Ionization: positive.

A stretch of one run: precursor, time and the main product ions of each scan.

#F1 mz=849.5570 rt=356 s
89.0573 : 8
133.0844 : 9
184.0723 : 9
307.2665 : 14
308.2630 : 14
325.3227 : 19
326.3257 : 12
337.2714 : 6
735.4486 : 14
810.5807 : 10
811.5670 : 6
845.5996 : 56
846.4659 : 6
846.5390 : 9
846.5983 : 38
847.4913 : 8
847.5959 : 15
849.5562 : 1000

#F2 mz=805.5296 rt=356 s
89.0575 : 21
184.0742 : 16
307.2630 : 31
308.2668 : 14
309.2719 : 14
325.3193 : 10
326.3185 : 12
415.1857 : 8
507.2780 : 8
691.4208 : 27
766.5635 : 9
767.5460 : 8
801.5147 : 10
801.5745 : 38
802.5759 : 34
803.4903 : 9
803.5252 : 9
805.5294 : 1000

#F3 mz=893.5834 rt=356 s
133.0854 : 10
177.1138 : 11
184.0755 : 16
307.2617 : 38
308.2676 : 52
309.2680 : 11
325.3228 : 44
326.3246 : 18
393.3199 : 10
595.3255 : 13
596.3284 : 9
667.3744 : 10
779.4749 : 27
889.6288 : 43
890.5709 : 10
890.6206 : 20
891.4887 : 11
893.5836 : 1000

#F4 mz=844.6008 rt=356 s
89.0584 : 68
123.1118 : 44
133.0860 : 141
177.1114 : 67
184.0723 : 78
263.2382 : 42
307.2632 : 1000
308.2681 : 197
325.3250 : 99
351.2933 : 66
666.9153 : 44
735.4539 : 82
828.5269 : 75
841.0469 : 48
841.5318 : 51
842.5380 : 141
843.0237 : 119
844.6036 : 669

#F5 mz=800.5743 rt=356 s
89.0578 : 94
133.0874 : 149
177.1151 : 58
307.2615 : 689
308.2639 : 181
325.3242 : 238
333.2847 : 39
475.2194 : 45
507.2850 : 46
765.5334 : 111
766.5397 : 68
777.3338 : 39
796.5180 : 48
797.4520 : 41
797.5179 : 90
798.4973 : 354
798.9962 : 155
800.5745 : 1000

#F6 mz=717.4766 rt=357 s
85.0964 : 14
265.1680 : 13
308.2641 : 13
320.1953 : 17
325.3231 : 32
337.2005 : 35
351.1835 : 23
391.1920 : 17
436.2440 : 12
491.2373 : 13
677.4029 : 15
691.3990 : 13
714.4276 : 16
714.4595 : 15
715.3987 : 23
715.4413 : 20
715.9323 : 12
717.4761 : 1000

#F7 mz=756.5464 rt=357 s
89.0586 : 104
144.0750 : 57
177.1134 : 91
184.0726 : 134
221.1393 : 81
265.1644 : 74
307.2645 : 437
308.2673 : 114
325.3172 : 144
703.4180 : 58
721.5111 : 164
722.5113 : 115
739.5220 : 112
752.9859 : 70
753.4844 : 77
754.4691 : 1000
754.9749 : 664
756.5485 : 512

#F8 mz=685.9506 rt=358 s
85.0985 : 132
89.0589 : 309
133.0864 : 256
166.0922 : 92
177.1106 : 250
199.1286 : 132
221.1344 : 197
243.1524 : 121
265.1636 : 113
301.2735 : 95
385.1722 : 110
674.9586 : 146
677.4349 : 98
677.9361 : 171
683.4117 : 119
683.4759 : 273
683.9739 : 364
685.9481 : 1000

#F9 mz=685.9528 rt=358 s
89.0576 : 432
99.1159 : 150
133.0857 : 483
144.0771 : 203
155.0970 : 123
177.1116 : 328
221.1373 : 170
243.1488 : 114
325.3223 : 103
593.8477 : 106
674.9456 : 108
675.4632 : 126
677.4270 : 129
677.9350 : 103
683.4708 : 341
683.9798 : 264
684.4234 : 187
685.9514 : 1000

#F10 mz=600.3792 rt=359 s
85.0989 : 58
89.0583 : 178
133.0851 : 270
155.0987 : 72
166.0884 : 91
177.1124 : 104
188.1060 : 49
199.1255 : 104
221.1383 : 156
243.1504 : 42
316.2245 : 44
505.2927 : 58
589.3884 : 180
589.8858 : 68
597.3651 : 105
597.8995 : 448
598.3998 : 225
600.3777 : 1000

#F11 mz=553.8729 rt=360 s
85.0996 : 161
89.0583 : 677
99.1154 : 205
133.0842 : 1000
144.0774 : 262
166.0914 : 156
177.1129 : 458
210.1120 : 173
221.1376 : 327
227.1303 : 156
243.1516 : 173
338.2397 : 135
461.2702 : 285
542.8862 : 136
545.3640 : 362
545.8676 : 185
551.3900 : 264
553.8683 : 769

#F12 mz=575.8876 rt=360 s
85.0986 : 325
89.0579 : 586
133.0844 : 689
155.0980 : 223
177.1125 : 675
199.1278 : 201
210.1185 : 199
221.1388 : 272
227.2037 : 229
265.1658 : 258
313.2752 : 194
483.2799 : 201
565.4025 : 175
567.3715 : 695
567.8754 : 321
573.4080 : 403
573.9077 : 323
575.8824 : 1000

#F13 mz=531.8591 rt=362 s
85.1004 : 332
89.0578 : 883
133.0851 : 1000
155.0992 : 299
177.1134 : 784
188.1030 : 348
210.1150 : 348
221.1399 : 299
227.2013 : 981
232.1282 : 229
254.1431 : 347
378.3487 : 370
439.2571 : 248
523.3462 : 740
523.8477 : 369
524.3499 : 210
529.3531 : 348
531.8582 : 765

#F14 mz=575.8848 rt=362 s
80.0537 : 163
85.0991 : 230
89.0581 : 644
99.1144 : 166
133.0858 : 825
155.1032 : 170
177.1128 : 733
221.1385 : 312
227.1994 : 360
232.1304 : 336
265.1642 : 205
313.2733 : 229
564.8915 : 194
567.3679 : 367
567.8683 : 254
573.3395 : 252
573.4031 : 576
575.8859 : 1000

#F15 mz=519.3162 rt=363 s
85.0985 : 60
89.0585 : 265
133.0842 : 212
144.0768 : 52
155.1003 : 65
177.1119 : 95
227.1263 : 76
227.2006 : 807
228.2072 : 123
431.1584 : 78
449.1658 : 59
454.1645 : 107
516.3041 : 136
516.3561 : 60
516.8018 : 132
517.3056 : 129
517.3765 : 264
519.3133 : 1000

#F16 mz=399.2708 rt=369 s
81.0680 : 8
111.0760 : 8
115.9562 : 17
125.0929 : 6
142.0970 : 22
155.1076 : 9
165.1003 : 7
184.0720 : 7
226.1357 : 7
282.2789 : 197
283.2674 : 27
371.3551 : 6
380.2709 : 9
380.3340 : 7
397.2241 : 9
397.2902 : 52
397.3405 : 35
399.2712 : 1000

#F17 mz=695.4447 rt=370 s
85.0981 : 36
89.0583 : 135
99.1150 : 32
111.1172 : 43
133.0868 : 87
166.0941 : 50
177.1138 : 129
183.2157 : 33
188.1017 : 32
199.1235 : 35
221.1410 : 67
243.1507 : 55
265.1672 : 45
684.4510 : 74
692.4246 : 64
692.9564 : 452
693.4680 : 958
695.4376 : 1000

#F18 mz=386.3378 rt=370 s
113.0697 : 65
114.0530 : 66
130.0944 : 31
131.0798 : 497
148.1076 : 32
282.2793 : 795
283.2823 : 134
326.3040 : 95
343.3315 : 1000
344.3361 : 173
368.3259 : 54
369.3125 : 153
386.3381 : 791

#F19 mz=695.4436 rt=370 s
89.0581 : 83
99.1144 : 29
133.0843 : 101
144.0757 : 32
177.1130 : 100
210.1216 : 36
221.1380 : 37
232.1271 : 37
243.1502 : 45
254.1481 : 41
265.1637 : 34
333.1876 : 31
684.4517 : 46
685.4548 : 29
692.4345 : 75
692.9580 : 430
693.4720 : 819
695.4365 : 1000

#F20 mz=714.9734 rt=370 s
85.0999 : 69
89.0587 : 182
124.0789 : 57
133.0856 : 419
155.0978 : 110
161.1107 : 59
177.1136 : 289
183.2115 : 59
221.1370 : 152
232.1286 : 58
265.1624 : 60
289.1740 : 62
706.4584 : 100
706.9652 : 91
707.4703 : 59
712.4957 : 154
712.9981 : 188
714.9707 : 1000

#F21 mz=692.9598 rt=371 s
85.0981 : 67
89.0589 : 152
133.0841 : 224
166.0916 : 47
177.1113 : 239
179.1316 : 50
188.1026 : 83
221.1385 : 118
243.1499 : 80
276.1550 : 73
681.9717 : 76
682.4688 : 112
684.4445 : 160
684.9478 : 89
690.4850 : 254
690.9844 : 140
691.4172 : 71
692.9581 : 1000

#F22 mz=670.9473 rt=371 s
85.0995 : 101
89.0580 : 437
113.1297 : 77
124.0810 : 94
133.0849 : 424
155.0977 : 81
177.1132 : 171
183.2111 : 75
243.1491 : 83
265.1621 : 111
645.8613 : 73
660.4566 : 95
662.4360 : 168
667.4107 : 73
668.4265 : 86
668.4703 : 192
668.9760 : 125
670.9443 : 1000

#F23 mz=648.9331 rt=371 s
85.0996 : 160
89.0580 : 319
99.1153 : 135
117.0884 : 113
133.0853 : 441
177.1126 : 328
188.1038 : 115
199.1246 : 90
221.1393 : 340
301.2200 : 122
637.9418 : 128
638.4503 : 93
640.4242 : 147
640.9203 : 161
646.4520 : 196
646.9578 : 188
647.4028 : 132
648.9310 : 1000

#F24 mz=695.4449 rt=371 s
85.0982 : 47
87.0416 : 26
89.0580 : 55
113.1316 : 26
133.0852 : 123
144.0769 : 39
177.1134 : 88
188.1086 : 26
199.1232 : 32
221.1384 : 62
243.1499 : 34
265.1632 : 48
684.4432 : 68
684.9510 : 47
692.4352 : 43
692.9608 : 498
693.4656 : 679
695.4366 : 1000

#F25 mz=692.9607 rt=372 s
80.0535 : 86
85.0991 : 96
89.0581 : 248
99.1148 : 73
117.0894 : 79
133.0845 : 444
155.0998 : 97
177.1111 : 251
221.1388 : 94
265.1645 : 126
681.9628 : 66
682.9693 : 64
684.4482 : 158
684.9435 : 120
690.4800 : 352
690.9859 : 229
691.4589 : 121
692.9573 : 1000

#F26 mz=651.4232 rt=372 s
85.0997 : 105
89.0583 : 319
113.1319 : 87
124.0827 : 61
133.0850 : 531
144.0751 : 64
177.1119 : 346
199.1244 : 116
221.1380 : 207
243.1528 : 133
265.1634 : 89
276.1559 : 77
640.4236 : 267
640.9269 : 116
641.4269 : 93
648.4031 : 314
648.9305 : 865
649.4401 : 1000

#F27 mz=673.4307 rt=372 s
89.0574 : 81
113.1313 : 29
133.0855 : 143
177.1120 : 113
199.1257 : 42
210.1152 : 26
221.1390 : 67
243.1494 : 35
265.1617 : 66
301.2142 : 18
323.2351 : 18
571.3308 : 17
662.4380 : 68
662.9334 : 56
670.4158 : 60
670.9451 : 368
671.4478 : 264
673.4263 : 1000

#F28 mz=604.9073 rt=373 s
85.0979 : 315
89.0578 : 731
133.0848 : 790
155.0977 : 151
177.1132 : 580
178.1186 : 131
188.1032 : 158
199.1246 : 145
221.1393 : 364
243.1504 : 133
265.1640 : 179
505.2962 : 139
516.3137 : 133
596.3924 : 452
596.8978 : 345
602.4269 : 203
602.9318 : 216
604.9069 : 1000

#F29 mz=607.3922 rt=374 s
85.0992 : 26
89.0580 : 98
113.1316 : 24
133.0854 : 129
144.0747 : 25
177.1128 : 131
199.1262 : 56
221.1377 : 77
243.1526 : 43
254.1410 : 27
505.2906 : 35
596.3913 : 55
596.8956 : 61
597.3925 : 34
604.3767 : 110
604.9062 : 254
605.4114 : 225
607.3844 : 1000

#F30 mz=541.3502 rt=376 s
85.0997 : 38
89.0576 : 162
113.1304 : 31
127.1474 : 30
133.0852 : 244
155.1008 : 62
177.1118 : 153
199.1253 : 37
221.1398 : 103
243.1528 : 38
439.2563 : 33
439.7534 : 35
530.3553 : 94
530.8561 : 38
538.3376 : 112
538.8408 : 106
539.3631 : 91
541.3448 : 1000

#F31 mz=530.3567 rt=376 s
85.0988 : 266
89.0584 : 646
99.1138 : 173
117.0912 : 187
127.1473 : 217
133.0852 : 1000
144.0780 : 245
166.0900 : 587
177.1120 : 605
188.1019 : 172
210.1187 : 180
221.1402 : 247
232.1280 : 216
247.2068 : 246
254.1433 : 207
279.2071 : 203
403.2323 : 348
527.3872 : 157

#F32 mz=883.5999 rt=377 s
89.0579 : 9
133.0860 : 10
261.0448 : 6
371.3242 : 8
517.3199 : 5
879.6482 : 38
880.4910 : 5
880.6503 : 20
881.5870 : 29
883.5978 : 1000

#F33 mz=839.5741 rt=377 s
89.0559 : 8
133.0855 : 9
177.1109 : 7
184.0746 : 18
835.6187 : 37
836.5784 : 12
836.6210 : 24
837.5547 : 54
839.5724 : 1000

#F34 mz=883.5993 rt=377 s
89.0575 : 6
117.0902 : 6
133.0837 : 12
371.3270 : 7
879.6435 : 57
880.5613 : 7
880.6482 : 28
881.5875 : 20
881.6420 : 10
883.5991 : 1000

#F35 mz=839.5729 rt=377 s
133.0862 : 12
835.5506 : 9
835.6130 : 32
836.6263 : 28
837.4464 : 5
837.5507 : 53
839.5709 : 1000

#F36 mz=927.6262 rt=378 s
89.0571 : 7
99.1131 : 6
133.0859 : 8
177.1128 : 7
184.0713 : 7
221.1375 : 6
282.2831 : 6
923.6759 : 76
924.6785 : 23
925.6075 : 20
925.6646 : 8
927.6258 : 1000

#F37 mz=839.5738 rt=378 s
89.0568 : 9
133.0858 : 8
177.1110 : 5
184.0767 : 5
818.5941 : 6
835.6168 : 47
836.6220 : 37
837.5593 : 30
839.5715 : 1000

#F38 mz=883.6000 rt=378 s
89.0581 : 6
133.0847 : 9
177.1157 : 7
862.6215 : 7
863.6237 : 5
879.6484 : 51
880.6450 : 23
881.5775 : 15
881.6573 : 6
883.5992 : 1000

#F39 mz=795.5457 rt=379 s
133.0870 : 7
177.1148 : 6
539.3900 : 5
791.5870 : 28
792.6030 : 23
793.5311 : 26
793.6085 : 5
795.5454 : 1000

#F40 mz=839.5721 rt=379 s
89.0591 : 13
133.0829 : 7
184.0718 : 8
835.6260 : 38
836.6260 : 15
837.5545 : 29
837.6085 : 12
839.5727 : 1000

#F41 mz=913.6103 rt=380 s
89.0579 : 8
133.0852 : 11
177.1086 : 8
892.6257 : 7
909.6561 : 72
910.6625 : 37
911.6768 : 9
913.6089 : 1000

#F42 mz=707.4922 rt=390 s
704.5412 : 12
707.4926 : 1000

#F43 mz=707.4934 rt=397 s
704.5443 : 11
707.4922 : 1000

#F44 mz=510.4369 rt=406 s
89.0587 : 778
113.0700 : 478
130.0959 : 450
133.0848 : 767
141.0651 : 277
158.0910 : 629
177.1119 : 329
183.2116 : 181
221.1408 : 151
237.1589 : 1000
238.1618 : 129
239.1538 : 114
254.1847 : 663
255.2329 : 767
282.2814 : 405
327.2003 : 611
328.2059 : 159
475.2687 : 261

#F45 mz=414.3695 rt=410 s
113.0690 : 97
131.0804 : 488
132.0853 : 30
282.2782 : 43
310.3120 : 1000
311.3150 : 205
312.3153 : 63
354.3354 : 146
371.3621 : 697
372.3671 : 117
396.3723 : 32
397.3405 : 80
398.3449 : 62
414.3719 : 627

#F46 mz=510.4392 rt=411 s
112.0841 : 52
113.0695 : 566
130.0970 : 582
133.0839 : 79
141.0643 : 313
142.0661 : 58
158.0909 : 773
229.1551 : 263
237.1605 : 1000
238.1637 : 148
254.1874 : 674
255.1899 : 99
282.2808 : 235
283.2813 : 132
396.3235 : 198
397.3213 : 58
492.4106 : 60
507.3110 : 54

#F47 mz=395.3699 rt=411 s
81.0682 : 61
85.0990 : 70
89.0556 : 94
105.0690 : 63
131.0824 : 159
133.0992 : 82
139.1453 : 77
145.1032 : 132
151.0984 : 63
157.0980 : 68
159.1154 : 276
177.1121 : 65
185.1333 : 70
195.1241 : 378
215.1817 : 80
377.3267 : 393
378.3370 : 121
395.3647 : 1000

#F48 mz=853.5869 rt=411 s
139.1155 : 13
184.0724 : 38
390.3180 : 15
523.2853 : 15
538.9783 : 13
597.3622 : 23
663.4745 : 14
832.6073 : 14
849.4406 : 13
849.5209 : 14
849.6381 : 29
850.5257 : 34
850.6219 : 15
851.5205 : 15
851.5677 : 16
851.6025 : 17
851.6518 : 13
853.5873 : 1000

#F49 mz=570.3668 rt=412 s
89.0586 : 59
133.0851 : 107
177.1125 : 65
188.1010 : 20
210.1154 : 30
221.1430 : 27
232.1292 : 26
254.1426 : 22
461.2606 : 24
553.4128 : 23
559.3782 : 55
559.8732 : 33
567.3676 : 50
567.8625 : 37
567.8829 : 42
568.3896 : 81
568.4499 : 20
570.3652 : 1000

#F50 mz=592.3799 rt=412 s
85.0978 : 32
89.0585 : 102
133.0883 : 108
155.0980 : 38
210.1159 : 36
264.2022 : 40
276.1555 : 35
285.2801 : 37
333.1910 : 38
411.3600 : 96
483.2721 : 33
581.3894 : 53
581.8915 : 44
589.4292 : 872
589.8948 : 131
590.4269 : 374
590.5300 : 97
592.3797 : 1000

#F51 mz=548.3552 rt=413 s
89.0586 : 67
133.0851 : 106
144.0770 : 44
166.0887 : 28
177.1094 : 44
188.1022 : 31
210.1153 : 23
232.1291 : 19
254.1404 : 39
329.3016 : 18
439.2531 : 42
440.2569 : 19
537.3611 : 80
537.8703 : 56
545.4005 : 242
545.8759 : 90
546.4021 : 126
548.3539 : 1000

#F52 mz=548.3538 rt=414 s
89.0581 : 49
133.0859 : 26
144.0757 : 44
175.0946 : 22
177.1150 : 29
232.1300 : 43
254.1400 : 23
276.1580 : 19
286.2115 : 19
289.1599 : 21
537.3674 : 59
537.8654 : 64
538.3621 : 28
545.3734 : 259
545.3987 : 288
545.8713 : 91
546.3987 : 135
548.3521 : 1000

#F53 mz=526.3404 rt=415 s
89.0578 : 48
133.0856 : 62
144.0789 : 18
166.0897 : 36
177.1104 : 16
210.1167 : 37
221.1419 : 19
232.1287 : 40
276.1551 : 27
417.2401 : 30
417.7419 : 19
515.3481 : 42
515.8542 : 50
523.3304 : 64
523.8460 : 39
524.3593 : 40
524.4395 : 26
526.3403 : 1000

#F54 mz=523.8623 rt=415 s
83.0833 : 242
89.0583 : 1000
133.0867 : 573
144.0782 : 358
166.0918 : 309
177.1108 : 320
188.1015 : 283
210.1163 : 502
232.1285 : 311
257.1266 : 315
285.2743 : 182
308.2244 : 277
330.2360 : 236
417.2423 : 504
515.3536 : 635
515.8465 : 481
521.3383 : 283
521.3821 : 208

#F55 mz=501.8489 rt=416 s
89.0569 : 670
133.0844 : 1000
144.0747 : 313
166.0886 : 497
177.1087 : 418
188.1042 : 710
210.1154 : 176
232.1269 : 301
264.2001 : 179
286.2103 : 182
330.2398 : 256
377.2152 : 261
384.2340 : 216
395.2236 : 710
490.8636 : 199
493.3299 : 645
493.8417 : 682
499.3719 : 977

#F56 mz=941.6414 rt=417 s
133.0827 : 11
177.1107 : 6
920.6506 : 6
937.6893 : 60
938.6946 : 25
939.6917 : 10
941.6400 : 1000

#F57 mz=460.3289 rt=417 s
85.0983 : 164
89.0580 : 1000
102.0646 : 139
124.0804 : 161
133.0857 : 822
155.0996 : 293
166.0910 : 225
177.1126 : 579
210.1145 : 164
221.1384 : 244
351.2006 : 256
351.7020 : 182
449.3080 : 179
457.2911 : 330
457.3510 : 550
457.7950 : 446
458.2907 : 229
458.3601 : 249

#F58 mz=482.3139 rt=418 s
89.0577 : 88
133.0849 : 82
144.0759 : 24
166.0889 : 45
177.1140 : 23
188.0985 : 49
232.1296 : 30
240.9932 : 25
308.2285 : 26
373.2161 : 103
471.3280 : 27
471.8275 : 27
479.3044 : 51
479.3438 : 26
479.8064 : 43
480.3489 : 33
480.3858 : 27
482.3128 : 1000

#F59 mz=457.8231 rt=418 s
89.0580 : 913
95.0842 : 227
133.0854 : 801
144.0780 : 181
166.0917 : 364
177.1123 : 265
188.1037 : 493
210.1162 : 388
232.1302 : 299
245.2254 : 315
254.1414 : 248
325.2898 : 591
351.2032 : 1000
351.7036 : 321
437.3406 : 213
449.3076 : 715
449.8112 : 536
455.3503 : 435

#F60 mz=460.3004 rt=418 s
87.0424 : 22
89.0581 : 43
133.0841 : 31
153.0859 : 18
166.0927 : 35
188.0978 : 20
210.1150 : 32
232.1265 : 18
286.7102 : 19
351.1995 : 29
351.7020 : 18
449.3097 : 32
449.8216 : 17
457.3087 : 182
457.3512 : 74
457.7953 : 53
458.3194 : 62
460.3002 : 1000
